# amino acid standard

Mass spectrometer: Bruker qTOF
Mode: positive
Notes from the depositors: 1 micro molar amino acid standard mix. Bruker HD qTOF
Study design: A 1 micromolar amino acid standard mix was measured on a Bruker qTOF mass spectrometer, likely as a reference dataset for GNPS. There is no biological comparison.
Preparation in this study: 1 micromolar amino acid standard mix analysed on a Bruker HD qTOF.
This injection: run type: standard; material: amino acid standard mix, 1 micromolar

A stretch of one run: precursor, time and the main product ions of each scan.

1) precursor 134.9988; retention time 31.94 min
ProductMz,RelativeIntensity
109.0128,100
107.0515,55
116.0724,28
107.0868,27
134.9993,24
116.9889,19
117.0708,18
133.0315,10
108.0819,10
118.0679,10
119.0863,9
121.0923,9
103.0404,9
102.0933,9
105.0720,8
120.0851,8
117.0931,8
120.9822,7

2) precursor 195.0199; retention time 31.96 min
ProductMz,RelativeIntensity
167.0261,100
149.0146,48
195.0203,46
177.1669,33
167.9771,22
163.0780,19
181.0123,18
163.0432,18
177.0108,15
131.0039,15
161.0993,13
121.1032,11
162.9630,10
166.9888,9
185.0361,9
179.1098,8
180.9746,8
149.9703,7

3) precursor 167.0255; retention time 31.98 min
ProductMz,RelativeIntensity
153.0099,100
134.9988,75
116.9879,59
111.0226,45
138.9939,29
120.9831,22
120.0829,21
139.0293,13
105.0358,11
121.0191,7
121.0869,6
167.0262,6
135.0459,6
139.0512,5
103.0080,4
102.9718,4
149.0619,4
98.9775,4

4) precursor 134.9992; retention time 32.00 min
ProductMz,RelativeIntensity
109.0127,100
107.0508,59
107.0861,33
135.0002,26
116.0733,25
116.9880,19
117.0720,15
121.9681,13
133.0323,13
103.0393,11
102.0948,11
118.0716,11
106.0682,10
105.0706,9
115.0547,9
119.0856,9
120.9817,7
108.0867,7

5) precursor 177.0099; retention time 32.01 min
ProductMz,RelativeIntensity
163.0481,100
149.0238,64
167.0266,55
159.0840,17
162.9626,16
131.0879,12
143.0721,12
115.0781,12
129.0569,11
161.0854,11
111.0456,11
131.0046,11
121.1031,11
144.0685,10
164.0504,10
145.0358,9
158.9660,9
112.9927,7

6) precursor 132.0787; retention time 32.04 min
ProductMz,RelativeIntensity
132.0791,100
114.0933,20
116.0726,19
115.0773,9
114.0674,7
105.0718,5
115.0531,4
113.0619,1
116.1083,1
103.0553,1
100.0767,1
115.1213,1

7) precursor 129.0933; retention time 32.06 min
ProductMz,RelativeIntensity
111.0821,100
112.1019,48
111.0540,27
111.1174,15
113.0633,13
110.1087,13
112.0809,10
102.0924,10
103.0566,10
112.0287,8
110.0769,7
106.0307,4
101.0615,4
127.0608,3
111.0247,3
127.0411,3
102.0590,3
112.9827,3

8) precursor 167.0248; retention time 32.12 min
ProductMz,RelativeIntensity
153.0098,100
134.9986,82
116.9879,62
111.0225,37
138.9938,31
120.9829,22
120.0832,20
139.0293,13
105.0355,9
121.0188,8
167.0252,7
121.0864,6
135.0466,6
102.9724,4
98.9771,3
138.0336,3
149.0227,3
103.0083,3

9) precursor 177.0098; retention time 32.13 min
ProductMz,RelativeIntensity
163.0485,100
167.0261,62
149.0225,50
159.0821,14
162.9616,13
131.0038,12
115.0780,11
121.1033,11
145.0381,10
143.0728,10
129.0566,9
161.0851,9
144.0690,9
164.0493,9
111.0453,8
131.0873,8
100.9600,7
112.9924,7

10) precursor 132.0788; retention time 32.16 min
ProductMz,RelativeIntensity
132.0792,100
114.0932,25
116.0727,21
115.0774,12
114.0665,7
115.0527,4
105.0721,4
100.0770,1
113.0605,1
103.0547,1
99.0462,1
116.1089,1
114.0268,1
101.0600,1

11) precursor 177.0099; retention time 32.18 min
ProductMz,RelativeIntensity
163.0479,100
167.0261,63
149.0233,59
159.0825,17
162.9613,14
115.0769,13
131.0879,12
121.1030,12
129.0566,11
111.0464,11
161.0841,10
131.0034,10
148.9452,10
164.0491,9
143.0738,9
144.0683,8
145.0367,8
112.9925,7

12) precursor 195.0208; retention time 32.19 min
ProductMz,RelativeIntensity
167.0261,100
149.0149,57
179.0266,42
183.0206,33
165.0107,32
170.9832,30
195.0204,29
167.9771,22
131.0043,19
150.9715,17
161.0986,16
161.0322,15
163.0428,15
153.0105,15
166.9888,14
152.9727,14
163.0780,14
177.1670,13

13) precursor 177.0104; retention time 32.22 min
ProductMz,RelativeIntensity
163.0481,100
167.0261,64
149.0222,50
162.9635,15
159.0831,14
131.0044,12
145.0373,11
161.0839,11
111.0464,10
143.0732,10
131.0883,10
129.0578,9
164.0502,9
115.0776,9
121.1029,9
112.9929,8
144.0679,7
158.9669,7

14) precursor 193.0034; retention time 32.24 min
ProductMz,RelativeIntensity
179.0266,100
161.0318,67
183.0209,45
160.9628,42
165.0287,31
151.0310,28
178.9742,26
151.0439,25
164.9876,19
193.0033,14
169.0416,13
133.0354,12
143.0725,12
119.0515,11
115.0776,9
111.0455,8
133.0220,8
162.0334,8

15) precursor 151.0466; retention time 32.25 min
ProductMz,RelativeIntensity
137.0318,100
119.0210,76
101.0106,37
109.0667,29
135.1042,24
151.0467,20
107.0870,19
133.1044,14
138.0328,13
132.1030,12
105.0735,12
133.0363,11
123.0822,11
135.0459,9
120.0215,8
109.1036,7
123.1193,7
102.0117,6

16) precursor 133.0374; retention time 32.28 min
ProductMz,RelativeIntensity
116.0725,100
114.0936,36
105.0717,29
115.0787,22
115.0560,10
117.0755,5
103.0560,3
106.0738,3
102.0930,3
100.0780,2
114.0611,2

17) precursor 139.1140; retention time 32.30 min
ProductMz,RelativeIntensity
121.0418,100
139.1142,30
121.1029,8
122.0455,5

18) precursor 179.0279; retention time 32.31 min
ProductMz,RelativeIntensity
179.0269,100
165.0110,98
161.0327,57
105.0354,56
163.0771,49
151.0465,46
119.0882,37
161.0971,36
151.0286,33
161.0589,28
121.0666,23
161.1360,22
133.0357,22
115.0774,18
111.0455,17
129.0583,17
163.1341,16
143.0714,16

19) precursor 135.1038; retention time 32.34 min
ProductMz,RelativeIntensity
109.0126,100
107.0509,50
116.0723,22
107.0868,19
117.0729,17
121.0922,11
108.0818,10
133.0292,10
105.0708,8
118.0669,8
116.9896,8
106.0702,7
119.0865,6
115.0582,6
120.0831,6
103.0417,5
121.9702,4
102.0950,3

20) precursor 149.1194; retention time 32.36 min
ProductMz,RelativeIntensity
131.0513,100
132.1042,93
134.9995,34
105.0349,32
116.0716,29
115.0412,29
103.0548,23
121.1035,23
116.9882,21
131.0894,18
107.0751,18
117.0573,17
132.0827,14
113.0623,14
114.0933,13
115.0776,11
138.9918,11
105.0714,11

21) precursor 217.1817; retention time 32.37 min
ProductMz,RelativeIntensity
111.1190,100
202.9923,22
129.1297,22
183.1046,21
173.0842,19
129.0711,19
184.9832,17
155.0741,14
169.0900,13
151.0781,12
125.0986,10
111.0462,9
170.9795,9
125.0620,8
140.9902,7
147.0804,7
175.0325,6
167.0265,6

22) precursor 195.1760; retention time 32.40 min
ProductMz,RelativeIntensity
177.1670,100
167.0257,83
149.0149,41
121.1032,34
167.9772,24
163.0780,16
163.0427,15
181.0126,14
137.1350,12
107.0872,12
131.0044,12
177.0107,12
161.0998,11
178.1707,9
149.9717,8
166.9887,8
135.1194,8
185.0366,8

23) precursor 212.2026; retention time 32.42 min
ProductMz,RelativeIntensity
195.1253,100
177.1671,85
133.0884,82
121.1033,76
195.0204,70
167.0253,64
166.9891,44
149.0625,36
179.0260,36
153.0095,31
181.0056,29
149.0142,27
107.0879,26
135.1192,24
183.0200,20
134.9982,20
177.0109,19
198.9962,19

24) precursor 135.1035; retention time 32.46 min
ProductMz,RelativeIntensity
109.0124,100
107.0511,35
107.0867,15
117.0752,15
116.0718,14
121.0896,12
105.0713,8
133.0309,8
120.0817,7
116.9890,7
108.0814,7
103.0411,6
117.0551,6
108.0525,5
118.0827,5
102.0918,5
106.0684,4
108.0049,4

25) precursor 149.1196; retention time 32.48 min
ProductMz,RelativeIntensity
131.0518,100
132.1035,81
105.0349,43
116.0725,38
103.0560,27
121.1032,22
115.0412,19
107.0751,16
131.0882,15
134.9995,13
133.0680,13
117.0741,12
132.0542,11
130.0521,11
114.0582,11
121.0657,10
115.0778,10
116.9892,10

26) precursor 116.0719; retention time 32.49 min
ProductMz,RelativeIntensity
116.0726,100
99.0483,1
98.0751,1
97.0692,1

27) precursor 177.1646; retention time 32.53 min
ProductMz,RelativeIntensity
149.0253,100
163.0484,97
177.1675,87
121.1032,83
129.0571,37
167.0262,32
107.0874,29
159.0829,26
115.0777,26
143.0726,25
111.0458,24
161.0846,22
162.9622,17
135.1187,17
131.0876,17
158.9655,13
164.0499,12
117.0717,12

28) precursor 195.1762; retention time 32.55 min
ProductMz,RelativeIntensity
177.1674,100
167.0259,51
121.1035,36
149.0151,26
167.9770,19
163.0427,15
163.0775,15
137.1348,13
107.0874,13
161.0992,13
181.0134,9
177.0111,9
131.0038,9
178.1705,8
135.1193,8
179.1096,8
162.9618,7
113.0983,5

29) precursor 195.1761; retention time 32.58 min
ProductMz,RelativeIntensity
177.1672,100
167.0261,65
121.1034,35
149.0148,33
167.9767,22
163.0432,18
163.0780,17
161.0994,16
181.0125,12
137.1349,12
107.0878,12
177.0107,11
131.0039,11
179.1098,9
135.1190,9
178.1706,9
162.9618,8
180.9746,6

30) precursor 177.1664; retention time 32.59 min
ProductMz,RelativeIntensity
163.0482,100
149.0250,89
177.1666,48
121.1032,43
167.0269,39
129.0568,33
143.0731,25
161.0851,21
115.0770,21
111.0462,19
159.0829,18
162.9618,17
158.9656,15
131.0888,14
107.0879,13
164.0490,12
117.0723,11
135.1188,10

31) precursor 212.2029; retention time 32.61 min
ProductMz,RelativeIntensity
177.1672,100
121.1033,90
195.1252,36
107.0874,27
133.0883,24
135.1192,24
195.0198,22
137.1345,21
167.0253,20
109.1028,19
179.0259,12
166.9886,12
149.0625,11
178.1703,10
177.1292,9
149.0148,9
113.0985,8
181.0081,8

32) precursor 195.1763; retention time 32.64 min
ProductMz,RelativeIntensity
177.1671,100
167.0260,55
121.1032,35
149.0149,27
167.9765,18
163.0425,16
137.1350,14
163.0776,13
107.0876,12
161.0993,11
181.0113,11
178.1702,9
177.0106,9
131.0035,8
135.1190,8
179.1098,7
162.9625,7
185.0368,6

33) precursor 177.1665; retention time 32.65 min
ProductMz,RelativeIntensity
163.0479,100
149.0246,98
177.1668,84
121.1036,75
129.0568,37
167.0259,36
115.0776,27
107.0875,27
143.0728,23
161.0847,21
111.0455,20
159.0831,20
162.9608,17
131.0882,15
135.1194,14
158.9661,13
164.0491,13
117.0717,10

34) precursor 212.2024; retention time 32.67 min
ProductMz,RelativeIntensity
177.1669,100
121.1032,87
195.1250,36
133.0882,28
107.0872,28
135.1190,24
137.1352,23
195.0204,21
167.0250,20
109.1033,19
149.0617,15
179.0266,11
178.1708,9
113.0980,9
139.1152,8
166.9887,8
153.0095,8
177.1277,8

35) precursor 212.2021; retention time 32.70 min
ProductMz,RelativeIntensity
177.1670,100
121.1032,87
107.0875,26
195.1252,26
135.1189,23
137.1347,21
133.0885,19
109.1030,17
195.0201,14
167.0256,13
149.0622,10
178.1710,9
113.0981,9
179.0260,8
139.1143,7
166.9885,7
149.0154,6
177.1288,6

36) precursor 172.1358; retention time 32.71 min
ProductMz,RelativeIntensity
109.1030,100
158.9662,86
155.1099,80
141.0172,71
137.0983,52
126.9469,51
144.9501,34
112.9677,33
139.1140,31
119.0872,25
157.9655,24
114.0926,24
111.0823,24
125.0982,23
153.0097,22
162.9625,22
107.0866,18
140.9549,17

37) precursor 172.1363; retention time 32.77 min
ProductMz,RelativeIntensity
109.1027,100
158.9654,92
126.9467,67
141.0171,63
155.1094,60
137.0988,51
112.9675,41
144.9494,37
162.9610,25
157.9685,24
139.1147,24
111.0815,21
119.0877,21
107.0873,21
153.0103,20
114.0929,18
125.0984,17
134.9999,17

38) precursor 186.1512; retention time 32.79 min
ProductMz,RelativeIntensity
133.1036,100
107.0873,71
141.0162,70
123.1189,47
151.1146,42
109.1036,38
172.9800,24
105.0718,22
111.0826,18
109.0663,13
169.1260,13
158.9635,10
153.0098,10
123.0826,9
134.1069,8
154.9657,7
121.1037,7
125.0984,7

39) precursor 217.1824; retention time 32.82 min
ProductMz,RelativeIntensity
111.1189,100
129.0719,25
129.1299,20
173.0843,18
183.1043,17
202.9919,15
155.0723,12
169.0881,11
184.9832,11
151.0775,10
125.0982,10
111.0464,9
175.1226,7
170.9820,7
125.0625,7
123.0826,6
147.0818,6
112.1222,5

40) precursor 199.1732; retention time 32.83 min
ProductMz,RelativeIntensity
170.9832,100
153.0107,36
152.9722,32
156.9672,26
111.1187,22
134.9989,22
116.9877,17
166.9896,15
167.0292,14
150.9561,13
184.9990,11
138.9567,11
183.0824,10
138.9929,9
134.9613,8
123.0826,8
140.9632,7
155.0330,6

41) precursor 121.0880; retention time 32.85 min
ProductMz,RelativeIntensity
107.0752,100
105.0721,61
106.0673,37
103.0572,23
105.0363,21
119.0863,11
102.0935,11
114.0265,7
104.0523,6
113.0377,5
103.0965,4
109.0789,3
102.9688,2
115.9705,2

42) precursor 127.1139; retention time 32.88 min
ProductMz,RelativeIntensity
109.1032,100
109.0766,11
109.0298,7
110.1057,6
127.1155,6
107.0869,3

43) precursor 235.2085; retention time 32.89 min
ProductMz,RelativeIntensity
235.2088,100
217.1979,82
111.1187,57
177.1674,28
175.1511,26
129.1301,26
191.1817,23
109.1027,18
112.1225,17
161.1358,16
121.1035,14
147.1200,13
217.1085,12
119.0879,12
133.1036,12
221.0723,12
173.0852,12
135.1187,10

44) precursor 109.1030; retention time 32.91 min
ProductMz,RelativeIntensity
109.1027,100
107.0876,11
107.0511,5
106.0683,2
94.0399,1
105.0731,1
93.0597,1

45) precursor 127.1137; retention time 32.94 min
ProductMz,RelativeIntensity
109.1031,100
109.0772,17
127.1174,7
109.0304,7
110.1061,5
107.0878,2

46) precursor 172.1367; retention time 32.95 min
ProductMz,RelativeIntensity
109.1028,100
158.9655,98
155.1099,77
141.0162,72
126.9464,72
137.0976,49
144.9496,46
112.9672,36
162.9610,36
111.0824,29
153.0107,29
139.1145,28
134.9990,25
114.0927,23
157.9673,21
125.0990,21
119.0888,20
107.0867,20

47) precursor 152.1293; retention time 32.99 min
ProductMz,RelativeIntensity
135.1038,100
134.9987,98
116.9881,69
138.9941,41
135.0461,41
120.0467,40
120.9831,36
117.0928,34
107.0875,33
109.0665,33
137.0325,22
138.0340,21
133.1032,19
139.0284,19
109.1030,16
121.0406,16
119.0210,15
105.0722,14

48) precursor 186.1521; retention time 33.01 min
ProductMz,RelativeIntensity
133.1035,100
141.0164,67
107.0875,59
151.1143,44
109.1032,43
123.1194,40
172.9802,25
105.0718,21
111.0818,17
109.0664,14
169.1253,13
153.0093,11
158.9629,10
159.0270,8
123.0827,8
141.1405,8
169.0889,7
125.0983,7

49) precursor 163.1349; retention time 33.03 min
ProductMz,RelativeIntensity
145.0678,100
149.0315,85
105.0353,83
121.0674,81
117.0718,67
132.0832,35
122.0980,33
129.0560,31
130.0658,30
147.0464,29
115.0428,26
115.0536,21
147.0797,18
150.0327,16
127.0790,16
120.1038,15
115.0770,14
116.0724,13

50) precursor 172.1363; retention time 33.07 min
ProductMz,RelativeIntensity
109.1027,100
158.9662,93
155.1099,60
141.0169,58
126.9462,56
137.0992,52
144.9501,38
162.9605,28
112.9675,25
119.0874,24
139.1140,23
157.9676,22
153.0116,19
114.0927,17
125.0981,16
113.0620,16
107.0868,16
137.1346,16

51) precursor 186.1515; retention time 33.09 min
ProductMz,RelativeIntensity
133.1036,100
141.0164,80
107.0877,63
109.1032,48
123.1192,45
151.1145,44
172.9798,28
105.0715,20
111.0822,17
169.1258,13
158.9629,12
109.0667,12
153.0096,11
134.1062,10
134.9986,10
159.0282,8
123.0823,8
169.0894,8

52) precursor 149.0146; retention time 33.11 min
ProductMz,RelativeIntensity
131.0519,100
132.1038,66
116.0723,53
105.0357,49
103.0561,29
121.1038,25
115.0421,19
130.0864,19
116.9875,17
134.9977,17
105.0718,15
132.0791,14
130.0519,14
121.0665,13
123.0826,12
113.0615,12
117.0584,11
117.0754,11

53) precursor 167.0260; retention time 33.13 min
ProductMz,RelativeIntensity
111.0227,100
153.0099,62
134.9987,47
116.9877,37
138.9935,18
120.0828,17
120.9831,13
105.0352,11
139.0541,9
135.0455,6
139.0296,6
121.0867,6
167.0253,5
121.0195,4
151.0992,3
109.0673,3
98.9770,3
149.0226,3

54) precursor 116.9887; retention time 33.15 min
ProductMz,RelativeIntensity
100.1146,100
100.0779,33
115.0566,10
99.0476,7
98.0682,3
100.9956,2

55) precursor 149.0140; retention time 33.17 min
ProductMz,RelativeIntensity
131.0523,100
132.1031,72
105.0356,47
116.0730,41
121.1022,27
115.0415,25
103.0562,23
116.9882,23
135.0000,23
105.0720,20
130.0523,20
131.0888,20
132.0826,16
107.0756,16
117.0728,15
130.0887,14
113.0612,14
138.9926,13

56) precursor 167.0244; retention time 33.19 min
ProductMz,RelativeIntensity
153.0097,100
134.9987,81
111.0226,73
116.9880,63
138.9936,32
120.9828,21
120.0829,19
105.0356,10
139.0285,10
139.0543,7
135.0458,7
121.0191,6
167.0257,6
121.0864,5
102.9719,4
103.0080,4
151.0990,4
149.0174,3

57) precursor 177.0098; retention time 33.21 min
ProductMz,RelativeIntensity
163.0482,100
167.0262,68
149.0229,60
121.1032,21
159.0813,16
131.0041,15
115.0779,14
162.9612,13
143.0725,12
164.0491,12
129.0571,12
161.0843,11
145.0374,10
111.0463,10
144.0672,10
131.0882,9
112.9938,8
158.9655,8

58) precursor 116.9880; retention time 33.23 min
ProductMz,RelativeIntensity
100.1138,100
100.0769,24
115.0575,14
101.0626,6
99.0472,3
100.9950,3

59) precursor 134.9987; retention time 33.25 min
ProductMz,RelativeIntensity
109.0127,100
107.0510,63
116.0716,35
107.0868,31
117.0740,25
135.0004,21
116.9880,20
105.0711,18
102.0933,14
133.0318,14
106.0740,12
120.0826,10
121.0904,10
118.0678,10
115.0560,9
119.0858,9
108.0840,7
103.0405,7

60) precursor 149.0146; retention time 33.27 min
ProductMz,RelativeIntensity
131.0513,100
132.1041,46
116.0725,38
105.0362,30
103.0553,18
115.0405,13
121.1016,11
107.0737,11
105.0727,11
131.0855,11
115.0784,11
130.0540,10
117.0713,9
134.9970,9
113.0624,9
130.0869,8
121.0308,8
132.0822,8

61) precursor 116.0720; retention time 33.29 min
ProductMz,RelativeIntensity
116.0727,100
99.0469,1
100.9956,1
97.0854,1
98.0713,1
100.0790,1

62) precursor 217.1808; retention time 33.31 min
ProductMz,RelativeIntensity
111.1187,100
129.0718,29
129.1302,22
183.1048,20
173.0846,19
202.9930,14
155.0735,13
184.9817,13
169.0896,12
151.0783,11
111.0459,11
125.0987,10
170.9813,8
147.0814,7
123.0828,7
125.0620,7
112.1216,6
149.1351,6

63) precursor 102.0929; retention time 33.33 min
ProductMz,RelativeIntensity
102.0935,100
100.0765,1
73.0067,1

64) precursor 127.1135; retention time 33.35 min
ProductMz,RelativeIntensity
109.1031,100
109.0767,16
109.0303,15
110.1059,8
111.0486,2

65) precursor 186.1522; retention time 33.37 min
ProductMz,RelativeIntensity
141.0161,100
107.0873,100
133.1037,92
109.1030,61
123.1190,58
151.1143,46
172.9792,40
105.0717,28
109.0673,21
169.1255,18
111.0824,15
158.9632,15
153.0112,15
123.0821,12
134.9997,11
169.0875,11
134.1065,10
154.9677,10

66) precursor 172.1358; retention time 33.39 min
ProductMz,RelativeIntensity
109.1035,100
158.9659,92
155.1105,75
141.0159,66
126.9468,52
137.0983,49
144.9491,41
139.1143,33
162.9617,33
112.9676,30
157.9698,24
111.0820,22
114.0943,21
125.0990,19
134.9987,18
107.0878,18
153.0089,16
153.1279,16

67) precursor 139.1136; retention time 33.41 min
ProductMz,RelativeIntensity
121.0418,100
139.1143,54
121.1035,12
122.0447,5

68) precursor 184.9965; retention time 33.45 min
ProductMz,RelativeIntensity
153.0102,100
170.9832,78
134.9990,70
116.9881,52
107.0872,43
138.9938,37
133.1035,36
152.9720,26
156.9668,25
120.9826,23
123.1190,22
121.1036,20
167.1091,20
151.1143,18
109.0667,17
138.9560,14
150.9557,12
167.0251,12

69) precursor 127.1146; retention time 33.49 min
ProductMz,RelativeIntensity
109.1032,100
109.0765,14
109.0301,10
127.1153,7
110.1066,7
107.0877,3

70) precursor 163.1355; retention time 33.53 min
ProductMz,RelativeIntensity
149.0322,100
145.0672,89
121.0668,77
105.0360,75
117.0718,67
122.0990,42
129.0561,26
132.0829,24
147.0463,23
115.0544,19
130.0635,19
127.0778,19
120.1034,18
144.0679,17
115.0778,16
131.0201,16
150.0332,15
116.0742,14

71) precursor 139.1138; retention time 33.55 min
ProductMz,RelativeIntensity
121.0418,100
139.1142,47
121.1033,9
122.0456,5

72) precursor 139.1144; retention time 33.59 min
ProductMz,RelativeIntensity
121.0418,100
139.1144,50
121.1032,11
122.0454,5
105.0712,2

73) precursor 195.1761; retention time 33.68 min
ProductMz,RelativeIntensity
177.1671,100
167.0260,100
149.0146,51
167.9762,34
121.1033,33
163.0431,21
163.0779,20
181.0114,19
161.0987,18
177.0109,17
131.0040,15
137.1350,14
107.0874,12
179.1100,11
162.9630,11
180.9776,10
135.1190,10
149.9716,9

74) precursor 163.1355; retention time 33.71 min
ProductMz,RelativeIntensity
149.0325,100
145.0668,98
121.0667,68
105.0351,65
117.0720,62
132.0823,28
122.0982,27
147.0464,25
129.0558,23
130.0655,21
115.0551,18
131.0210,18
120.1044,17
127.0776,17
150.0322,15
147.0779,14
134.0693,13
153.9700,11
